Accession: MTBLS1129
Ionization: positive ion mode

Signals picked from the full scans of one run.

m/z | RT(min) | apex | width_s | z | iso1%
562.640 | 4.18 | 3.7e4 | 2 | - | -
563.772 | 4.18 | 3.7e4 | 2 | - | -
653.582 | 4.18 | 3.7e4 | 2 | - | -
561.788 | 4.18 | 3.6e4 | 2 | - | -
559.922 | 4.18 | 3.5e4 | 3 | - | -
650.228 | 4.18 | 3.3e4 | 2 | - | -
569.777 | 4.18 | 3.2e4 | 2 | - | -
561.645 | 4.18 | 3.1e4 | 2 | - | -
969.346 | 4.18 | 3.1e4 | 2 | 2 | 73
562.208 | 4.18 | 3.0e4 | 2 | - | -
649.737 | 4.18 | 3.0e4 | 2 | - | -
657.733 | 4.18 | 3.0e4 | 2 | - | -
779.884 | 4.18 | 3.0e4 | 1 | - | -
779.488 | 4.18 | 3.0e4 | 1 | - | -
969.596 | 4.18 | 2.9e4 | 2 | - | -
561.932 | 4.18 | 2.8e4 | 2 | - | -
970.836 | 4.18 | 2.7e4 | 2 | - | -
570.201 | 4.18 | 2.6e4 | 2 | - | -
788.691 | 4.18 | 2.4e4 | 2 | - | -
557.768 | 4.18 | 2.3e4 | 2 | - | -
571.783 | 4.18 | 2.3e4 | 2 | - | -
647.373 | 4.18 | 2.2e4 | 2 | - | -
560.773 | 4.18 | 2.1e4 | 2 | - | -
575.639 | 4.19 | 5.5e4 | 2 | - | -
667.091 | 4.19 | 5.5e4 | 2 | - | -
660.245 | 4.19 | 5.3e4 | 2 | 3 | 134
575.784 | 4.19 | 5.2e4 | 2 | - | -
569.635 | 4.19 | 4.7e4 | 2 | - | -
661.407 | 4.19 | 4.4e4 | 2 | - | -
567.933 | 4.19 | 4.3e4 | 2 | - | -
563.062 | 4.19 | 4.2e4 | 2 | - | -
666.922 | 4.19 | 4.2e4 | 2 | 3 | 82
788.885 | 4.19 | 3.9e4 | 2 | - | -
789.082 | 4.19 | 3.8e4 | 2 | 1 | 57
575.500 | 4.19 | 3.8e4 | 2 | - | -
568.083 | 4.19 | 3.7e4 | 2 | - | -
572.638 | 4.19 | 3.7e4 | 1 | - | -
788.093 | 4.19 | 3.5e4 | 2 | - | -
563.915 | 4.19 | 3.4e4 | 2 | - | -
787.892 | 4.19 | 3.4e4 | 2 | - | -
661.573 | 4.19 | 3.1e4 | 2 | - | -
571.932 | 4.19 | 3.1e4 | 2 | - | -
797.886 | 4.19 | 3.0e4 | 2 | - | -
796.699 | 4.19 | 3.0e4 | 2 | - | -
654.725 | 4.19 | 2.8e4 | 2 | - | -
570.065 | 4.19 | 2.8e4 | 2 | - | -
569.918 | 4.19 | 2.8e4 | 1 | - | -
563.622 | 4.19 | 2.7e4 | 2 | - | -
578.937 | 4.19 | 2.7e4 | 2 | - | -
566.210 | 4.19 | 2.5e4 | 2 | - | -
656.907 | 4.19 | 2.5e4 | 2 | - | -
568.229 | 4.19 | 2.5e4 | 2 | - | -
798.091 | 4.19 | 2.5e4 | 2 | - | -
980.605 | 4.19 | 2.5e4 | 2 | - | -
788.288 | 4.19 | 2.4e4 | 2 | - | -
981.842 | 4.19 | 2.4e4 | 2 | - | -
781.268 | 4.19 | 2.3e4 | 2 | - | -
574.083 | 4.19 | 2.3e4 | 2 | - | -
991.615 | 4.19 | 2.2e4 | 2 | - | -
662.230 | 4.19 | 2.2e4 | 2 | 1 | 68
661.738 | 4.19 | 2.2e4 | 2 | - | -
566.349 | 4.19 | 2.2e4 | 2 | - | -
980.851 | 4.19 | 2.1e4 | 2 | - | -
578.633 | 4.19 | 2.1e4 | 2 | - | -
797.102 | 4.19 | 2.1e4 | 2 | - | -
666.750 | 4.19 | 2.0e4 | 1 | - | -
657.087 | 4.19 | 2.0e4 | 2 | - | -
669.090 | 4.19 | 1.9e4 | 2 | - | -
665.087 | 4.19 | 1.7e4 | 2 | - | -
667.914 | 4.19 | 5.2e4 | 2 | 2 | 48
581.367 | 4.19 | 4.9e4 | 2 | - | -
582.076 | 4.19 | 4.3e4 | 2 | - | -
668.741 | 4.19 | 4.3e4 | 2 | - | -
581.089 | 4.19 | 4.2e4 | 2 | - | -
674.261 | 4.19 | 3.9e4 | 2 | 3 | 90
581.783 | 4.19 | 3.8e4 | 2 | - | -
797.692 | 4.19 | 3.6e4 | 2 | 1 | 51
574.235 | 4.19 | 3.2e4 | 2 | - | -
578.785 | 4.19 | 3.1e4 | 2 | - | -
582.778 | 4.19 | 3.0e4 | 2 | - | -
675.747 | 4.19 | 2.9e4 | 2 | 2 | 99
659.919 | 4.19 | 2.8e4 | 2 | - | -
576.483 | 4.19 | 2.7e4 | 2 | - | -
806.498 | 4.19 | 2.6e4 | 2 | - | -
594.095 | 4.19 | 2.6e4 | 3 | - | -
585.089 | 4.19 | 2.5e4 | 2 | - | -
805.499 | 4.19 | 2.5e4 | 2 | - | -
580.943 | 4.19 | 2.5e4 | 2 | - | -
576.630 | 4.19 | 2.4e4 | 2 | - | -
576.208 | 4.19 | 2.4e4 | 2 | - | -
668.245 | 4.19 | 2.4e4 | 2 | 3 | 159
805.698 | 4.19 | 2.4e4 | 2 | - | -
572.784 | 4.19 | 2.3e4 | 2 | - | -
678.749 | 4.19 | 2.3e4 | 2 | - | -
674.097 | 4.19 | 2.3e4 | 2 | 3 | 156
991.364 | 4.19 | 2.2e4 | 2 | - | -
584.647 | 4.19 | 2.2e4 | 2 | - | -
578.086 | 4.19 | 2.1e4 | 2 | - | -
664.736 | 4.19 | 2.1e4 | 2 | - | -
806.894 | 4.19 | 2.0e4 | 1 | - | -
992.603 | 4.19 | 2.0e4 | 2 | - | -
671.597 | 4.19 | 1.9e4 | 1 | - | -
679.748 | 4.19 | 1.8e4 | 2 | - | -
575.362 | 4.19 | 1.7e4 | 1 | - | -
584.791 | 4.19 | 1.6e4 | 2 | - | -
814.708 | 4.19 | 1.5e4 | 2 | - | -
581.218 | 4.20 | 5.2e4 | 2 | - | -
581.930 | 4.20 | 5.0e4 | 2 | - | -
587.510 | 4.20 | 4.9e4 | 2 | - | -
587.650 | 4.20 | 4.8e4 | 3 | - | -
575.080 | 4.20 | 4.4e4 | 2 | - | -
581.505 | 4.20 | 4.2e4 | 2 | - | -
681.600 | 4.20 | 3.8e4 | 2 | 2 | 58
588.223 | 4.20 | 3.8e4 | 2 | - | -
681.767 | 4.20 | 3.8e4 | 2 | - | -
682.421 | 4.20 | 3.7e4 | 2 | 3 | 96
586.945 | 4.20 | 3.6e4 | 2 | - | -
588.361 | 4.20 | 3.5e4 | 2 | - | -
674.913 | 4.20 | 3.4e4 | 2 | 3 | 167
675.425 | 4.20 | 3.2e4 | 2 | - | -
675.912 | 4.20 | 3.0e4 | 2 | 3 | 93
586.798 | 4.20 | 3.0e4 | 2 | - | -
587.942 | 4.20 | 2.9e4 | 2 | - | -
689.108 | 4.20 | 2.9e4 | 2 | - | -
587.092 | 4.20 | 2.8e4 | 2 | - | -
593.245 | 4.20 | 2.7e4 | 2 | - | -
580.510 | 4.20 | 2.6e4 | 2 | - | -
796.894 | 4.20 | 2.6e4 | 2 | - | -
806.698 | 4.20 | 2.4e4 | 2 | - | -
815.500 | 4.20 | 2.4e4 | 2 | - | -
584.937 | 4.20 | 2.4e4 | 2 | - | -
590.797 | 4.20 | 2.3e4 | 2 | - | -
581.643 | 4.20 | 2.3e4 | 2 | - | -
588.641 | 4.20 | 2.1e4 | 2 | - | -
814.511 | 4.20 | 2.1e4 | 2 | - | -
585.787 | 4.20 | 1.9e4 | 2 | - | -
676.737 | 4.20 | 1.8e4 | 2 | - | -
587.244 | 4.20 | 1.8e4 | 2 | - | -
684.241 | 4.20 | 1.7e4 | 2 | - | -
814.312 | 4.20 | 1.5e4 | 2 | - | -
815.702 | 4.20 | 1.4e4 | 2 | - | -
823.119 | 4.20 | 1.3e4 | 2 | - | -
686.102 | 4.20 | 1.3e4 | 2 | - | -
593.946 | 4.20 | 5.5e4 | 2 | 1 | 38
587.798 | 4.20 | 4.7e4 | 2 | - | -
689.762 | 4.20 | 3.6e4 | 2 | 3 | 73
682.260 | 4.20 | 3.6e4 | 2 | 3 | 134
689.926 | 4.20 | 3.4e4 | 2 | 1 | 48
594.795 | 4.20 | 3.2e4 | 2 | - | -
593.659 | 4.20 | 3.1e4 | 2 | - | -
593.098 | 4.20 | 3.0e4 | 2 | - | -
587.363 | 4.20 | 2.7e4 | 2 | - | -
599.947 | 4.20 | 2.6e4 | 2 | - | -
589.069 | 4.20 | 2.5e4 | 2 | - | -
683.418 | 4.20 | 2.5e4 | 2 | - | -
690.759 | 4.20 | 2.4e4 | 2 | - | -
696.271 | 4.20 | 2.3e4 | 2 | 3 | 75
689.269 | 4.20 | 2.2e4 | 2 | 3 | 108
597.796 | 4.20 | 2.1e4 | 2 | - | -
690.259 | 4.20 | 2.1e4 | 2 | 3 | 95
599.665 | 4.20 | 2.0e4 | 2 | - | -
824.105 | 4.20 | 1.8e4 | 2 | - | -
596.948 | 4.20 | 1.7e4 | 2 | - | -
591.794 | 4.20 | 1.7e4 | 1 | - | -
595.361 | 4.20 | 1.7e4 | 2 | - | -
595.074 | 4.20 | 1.6e4 | 2 | - | -
697.425 | 4.20 | 1.5e4 | 3 | 2 | 112
600.518 | 4.20 | 1.5e4 | 2 | - | -
591.638 | 4.20 | 1.4e4 | 2 | - | -
823.512 | 4.20 | 1.3e4 | 1 | - | -
599.806 | 4.20 | 1.3e4 | 2 | - | -
691.251 | 4.20 | 1.3e4 | 1 | - | -
696.766 | 4.20 | 1.3e4 | 2 | 3 | 174
815.107 | 4.20 | 1.3e4 | 2 | - | -
255.945 | 4.20 | 1.2e4 | 22 | - | -
595.639 | 4.20 | 1.2e4 | 1 | - | -
597.492 | 4.20 | 1.1e4 | 2 | - | -
593.799 | 4.21 | 4.7e4 | 2 | - | -
600.948 | 4.21 | 3.5e4 | 2 | - | -
600.096 | 4.21 | 3.4e4 | 2 | - | -
600.797 | 4.21 | 3.0e4 | 2 | - | -
594.653 | 4.21 | 3.0e4 | 3 | - | -
697.263 | 4.21 | 2.8e4 | 2 | 1 | 48
600.376 | 4.21 | 2.6e4 | 2 | - | -
606.522 | 4.21 | 2.6e4 | 2 | - | -
606.663 | 4.21 | 2.5e4 | 2 | - | -
600.654 | 4.21 | 2.4e4 | 2 | - | -
607.228 | 4.21 | 2.3e4 | 2 | - | -
607.086 | 4.21 | 2.2e4 | 2 | - | -
601.078 | 4.21 | 2.0e4 | 2 | - | -
605.957 | 4.21 | 1.9e4 | 2 | - | -
601.649 | 4.21 | 1.9e4 | 2 | - | -
607.802 | 4.21 | 1.8e4 | 2 | - | -
607.369 | 4.21 | 1.7e4 | 2 | - | -
832.123 | 4.21 | 1.7e4 | 2 | - | -
599.523 | 4.21 | 1.7e4 | 1 | - | -
832.915 | 4.21 | 1.5e4 | 2 | - | -
606.234 | 4.21 | 1.5e4 | 2 | - | -
832.316 | 4.21 | 1.2e4 | 1 | - | -
598.341 | 4.21 | 1.1e4 | 2 | - | -
604.795 | 4.21 | 1.1e4 | 2 | - | -
703.937 | 4.21 | 1.0e4 | 2 | 3 | 135
696.109 | 4.21 | 9.4e3 | 2 | 3 | 198
612.813 | 4.21 | 3.3e4 | 2 | - | -
600.246 | 4.21 | 2.9e4 | 3 | - | -
612.668 | 4.21 | 2.7e4 | 2 | - | -
612.959 | 4.21 | 2.4e4 | 2 | 1 | 43
613.377 | 4.21 | 2.1e4 | 2 | - | -
605.811 | 4.21 | 2.1e4 | 2 | - | -
605.669 | 4.21 | 1.9e4 | 2 | - | -
613.659 | 4.21 | 1.9e4 | 2 | - | -
606.805 | 4.21 | 1.8e4 | 2 | - | -
711.941 | 4.21 | 1.8e4 | 2 | - | -
711.776 | 4.21 | 1.8e4 | 2 | 3 | 71
704.771 | 4.21 | 1.5e4 | 2 | 2 | 117
703.615 | 4.21 | 1.5e4 | 2 | - | -
612.255 | 4.21 | 1.4e4 | 2 | - | -
841.914 | 4.21 | 1.4e4 | 1 | - | -
606.103 | 4.21 | 1.4e4 | 2 | - | -
711.117 | 4.21 | 1.4e4 | 2 | 2 | 81
613.108 | 4.21 | 1.4e4 | 2 | - | -
705.430 | 4.21 | 1.4e4 | 2 | - | -
712.774 | 4.21 | 1.3e4 | 2 | - | -
607.943 | 4.21 | 1.2e4 | 2 | - | -
841.717 | 4.21 | 1.2e4 | 2 | - | -
612.528 | 4.21 | 1.2e4 | 2 | - | -
840.923 | 4.21 | 1.2e4 | 2 | - | -
840.724 | 4.21 | 1.0e4 | 2 | - | -
710.944 | 4.21 | 1.0e4 | 2 | 3 | 96
850.717 | 4.21 | 9.4e3 | 2 | - | -
616.654 | 4.21 | 9.0e3 | 2 | - | -
471.182 | 4.21 | 8.4e3 | 2 | - | -
719.446 | 4.21 | 7.6e3 | 2 | 3 | 112
850.920 | 4.21 | 7.2e3 | 1 | - | -
605.522 | 4.21 | 7.1e3 | 1 | - | -
618.963 | 4.22 | 2.5e4 | 2 | - | -
606.376 | 4.22 | 2.2e4 | 2 | - | -
619.108 | 4.22 | 2.2e4 | 2 | - | -
619.240 | 4.22 | 1.9e4 | 2 | - | -
619.811 | 4.22 | 1.9e4 | 2 | - | -
612.110 | 4.22 | 1.8e4 | 2 | - | -
611.958 | 4.22 | 1.7e4 | 2 | - | -
719.277 | 4.22 | 1.6e4 | 2 | 2 | 53
618.393 | 4.22 | 1.4e4 | 1 | - | -
719.111 | 4.22 | 1.3e4 | 2 | - | -
613.807 | 4.22 | 1.3e4 | 2 | - | -
625.111 | 4.22 | 1.2e4 | 2 | - | -
613.234 | 4.22 | 1.2e4 | 2 | - | -
618.261 | 4.22 | 1.2e4 | 2 | - | -
718.621 | 4.22 | 1.1e4 | 2 | - | -
614.087 | 4.22 | 1.1e4 | 2 | - | -
618.536 | 4.22 | 1.1e4 | 1 | - | -
718.447 | 4.22 | 1.0e4 | 2 | - | -
619.383 | 4.22 | 9.3e3 | 2 | - | -
620.093 | 4.22 | 9.0e3 | 1 | - | -
620.658 | 4.22 | 8.9e3 | 2 | - | -
624.540 | 4.22 | 8.9e3 | 2 | - | -
626.658 | 4.22 | 8.6e3 | 2 | - | -
626.101 | 4.23 | 1.7e4 | 2 | - | -
625.814 | 4.23 | 1.2e4 | 2 | - | -
726.781 | 4.23 | 9.5e3 | 2 | 2 | 78
719.937 | 4.23 | 8.2e3 | 1 | - | -
725.790 | 4.23 | 8.2e3 | 1 | - | -
628.664 | 4.23 | 7.3e3 | 2 | - | -
734.128 | 4.23 | 7.0e3 | 2 | - | -
625.386 | 4.23 | 1.4e4 | 2 | - | -
631.688 | 4.23 | 1.3e4 | 2 | - | -
632.393 | 4.23 | 1.1e4 | 2 | - | -
630.973 | 4.23 | 1.1e4 | 2 | - | -
631.118 | 4.23 | 1.0e4 | 2 | - | -
272.936 | 4.23 | 8.3e3 | 3 | - | -
631.968 | 4.23 | 8.3e3 | 2 | - | -
231.907 | 4.23 | 7.9e3 | 4 | - | -
637.124 | 4.23 | 7.7e3 | 2 | - | -
635.515 | 4.23 | 5.3e3 | 1 | - | -
637.970 | 4.24 | 1.0e4 | 3 | - | -
637.825 | 4.24 | 9.7e3 | 2 | - | -
638.677 | 4.24 | 9.0e3 | 2 | - | -
644.126 | 4.24 | 8.3e3 | 2 | - | -
637.271 | 4.24 | 6.9e3 | 2 | - | -
740.464 | 4.24 | 6.2e3 | 2 | - | -
644.972 | 4.24 | 5.8e3 | 1 | - | -
112.978 | 4.27 | 1.3e4 | 124 | - | -
479.144 | 4.28 | 3.3e4 | 3 | 1 | 18
470.137 | 4.28 | 6.8e3 | 2 | - | -
439.165 | 4.28 | 5.9e3 | 3 | - | -
472.134 | 4.28 | 5.9e3 | 2 | - | -
231.910 | 4.28 | 6.9e3 | 6 | - | -
202.216 | 4.29 | 1.4e4 | 2 | - | -
290.074 | 4.29 | 1.0e4 | 4 | 1 | 14
236.999 | 4.30 | 5.9e3 | 16 | - | -
262.239 | 4.35 | 1.4e4 | 2 | - | -
199.183 | 4.35 | 1.8e4 | 2 | - | -
236.999 | 4.35 | 5.9e3 | 16 | - | -
337.252 | 4.38 | 2.1e4 | 2 | 1 | 24
448.306 | 4.38 | 1.8e4 | 2 | 1 | 27
412.489 | 4.38 | 1.2e4 | 1 | - | -
485.289 | 4.38 | 1.1e4 | 2 | 2 | 58
261.640 | 4.38 | 9.7e3 | 3 | - | -
264.144 | 4.38 | 6.8e3 | 2 | 2 | 34
234.623 | 4.38 | 6.5e3 | 3 | - | -
255.137 | 4.38 | 5.8e3 | 3 | - | -
319.240 | 4.38 | 5.7e3 | 3 | - | -
430.506 | 4.38 | 5.6e3 | 2 | - | -
243.631 | 4.39 | 1.4e4 | 3 | - | -
244.648 | 4.39 | 1.1e4 | 2 | - | -
273.149 | 4.39 | 8.4e3 | 3 | 2 | 32
128.019 | 4.41 | 9.8e3 | 124 | - | -
143.996 | 4.43 | 3.2e4 | 78 | - | -
128.951 | 4.44 | 1.4e4 | 110 | - | -
272.933 | 4.45 | 8.3e3 | 5 | - | -
464.281 | 4.49 | 2.2e4 | 3 | 1 | 26
538.250 | 4.49 | 1.6e4 | 3 | - | -
272.936 | 4.49 | 7.7e3 | 2 | - | -
298.044 | 4.51 | 4.0e4 | 2 | - | -
198.940 | 4.51 | 1.5e4 | 4 | - | -
316.055 | 4.51 | 1.4e4 | 1 | - | -
318.877 | 4.51 | 1.1e4 | 1 | - | -
188.918 | 4.51 | 9.9e3 | 1 | - | -
141.958 | 4.53 | 5.5e3 | 23 | - | -
139.018 | 4.53 | 6.1e3 | 122 | - | -
272.936 | 4.55 | 8.3e3 | 2 | - | -
237.002 | 4.56 | 5.7e3 | 6 | - | -
557.218 | 4.57 | 7.1e3 | 2 | 1 | 29
185.114 | 4.58 | 6.9e3 | 29 | - | -
464.282 | 4.59 | 8.8e3 | 4 | - | -
82.014 | 4.60 | 6.5e3 | 123 | - | -
287.173 | 4.61 | 8.0e3 | 3 | 1 | 16
367.135 | 4.63 | 8.1e3 | 2 | - | -
236.999 | 4.63 | 5.7e3 | 8 | - | -
250.177 | 4.64 | 1.5e4 | 6 | 1 | 16
272.933 | 4.64 | 8.2e3 | 6 | - | -
231.907 | 4.65 | 7.0e3 | 12 | - | -
218.151 | 4.65 | 6.7e3 | 40 | - | -
272.936 | 4.65 | 8.5e3 | 2 | - | -
279.092 | 4.67 | 1.1e4 | 67 | 1 | 20
184.003 | 4.68 | 1.3e4 | 116 | - | -
126.990 | 4.69 | 5.5e3 | 41 | - | -
160.987 | 4.69 | 8.8e3 | 66 | - | -
271.188 | 4.70 | 1.2e4 | 3 | - | -
239.966 | 4.72 | 8.4e3 | 28 | - | -
247.176 | 4.72 | 5.3e3 | 3 | - | -
583.251 | 4.73 | 5.5e3 | 3 | 1 | 44
292.153 | 4.74 | 2.2e4 | 3 | 1 | 15
231.910 | 4.75 | 6.1e3 | 3 | - | -
147.035 | 4.75 | 5.2e3 | 124 | - | -
214.090 | 4.76 | 5.0e4 | 125 | - | -
760.582 | 4.76 | 8.4e3 | 56 | - | -
236.999 | 4.76 | 6.6e3 | 14 | - | -
156.041 | 4.77 | 9.6e3 | 124 | - | -
165.046 | 4.78 | 6.5e3 | 117 | 2 | 19
130.967 | 4.79 | 2.8e4 | 110 | - | -
142.976 | 4.80 | 3.6e4 | 125 | - | -
97.992 | 4.81 | 4.4e4 | 109 | - | -
272.933 | 4.81 | 8.7e3 | 10 | - | -
239.966 | 4.82 | 8.1e3 | 10 | - | -
355.263 | 4.83 | 2.1e4 | 2 | 1 | 28
373.272 | 4.84 | 7.7e3 | 2 | 1 | 29
215.093 | 4.85 | 5.7e3 | 51 | - | -
309.131 | 4.86 | 1.0e4 | 3 | - | -
475.242 | 4.87 | 9.2e3 | 2 | 1 | 24
299.183 | 4.90 | 3.3e4 | 2 | 1 | 13
472.299 | 4.91 | 3.7e4 | 2 | 1 | 26
432.311 | 4.91 | 2.7e4 | 2 | 1 | 24
244.638 | 4.91 | 2.4e4 | 2 | 2 | 26
265.150 | 4.91 | 1.3e4 | 2 | - | -
414.508 | 4.91 | 1.3e4 | 2 | - | -
253.642 | 4.91 | 9.0e3 | 3 | - | -
339.268 | 4.91 | 7.8e3 | 3 | 1 | 26
256.148 | 4.91 | 6.2e3 | 3 | - | -
488.267 | 4.91 | 4.3e4 | 2 | 1 | 26
265.153 | 4.91 | 1.2e4 | 3 | - | -
235.630 | 4.91 | 7.9e3 | 3 | - | -
256.145 | 4.91 | 6.7e3 | 2 | - | -
247.141 | 4.91 | 6.5e3 | 3 | - | -
230.246 | 4.92 | 4.1e4 | 2 | 1 | 14
272.936 | 4.94 | 8.4e3 | 3 | - | -
245.077 | 4.98 | 7.0e3 | 2 | - | -
208.943 | 4.98 | 6.7e3 | 106 | - | -
583.256 | 4.98 | 6.3e3 | 3 | 1 | 42
288.287 | 4.98 | 7.9e3 | 4 | 1 | 20
385.304 | 4.98 | 6.4e3 | 2 | 1 | 27
288.291 | 4.99 | 7.8e3 | 2 | 1 | 20
123.040 | 5.00 | 1.4e4 | 124 | - | -
88.952 | 5.01 | 1.9e4 | 2 | - | -
316.055 | 5.01 | 1.2e4 | 2 | - | -
101.950 | 5.01 | 8.7e3 | 84 | - | -
231.907 | 5.01 | 8.4e3 | 22 | - | -
488.270 | 5.02 | 3.5e4 | 3 | 1 | 27
472.299 | 5.02 | 3.1e4 | 2 | 1 | 28
432.311 | 5.02 | 2.9e4 | 3 | 1 | 26
167.013 | 5.02 | 1.6e4 | 107 | - | -
158.961 | 5.02 | 1.1e4 | 115 | - | -
414.510 | 5.02 | 5.7e3 | 2 | - | -
339.267 | 5.02 | 5.6e3 | 3 | 1 | 24
265.153 | 5.02 | 9.7e3 | 3 | - | -
253.642 | 5.02 | 7.4e3 | 3 | - | -
256.145 | 5.02 | 6.7e3 | 3 | 2 | 36
255.945 | 5.08 | 1.3e4 | 86 | - | -
288.291 | 5.09 | 2.8e4 | 3 | 1 | 17
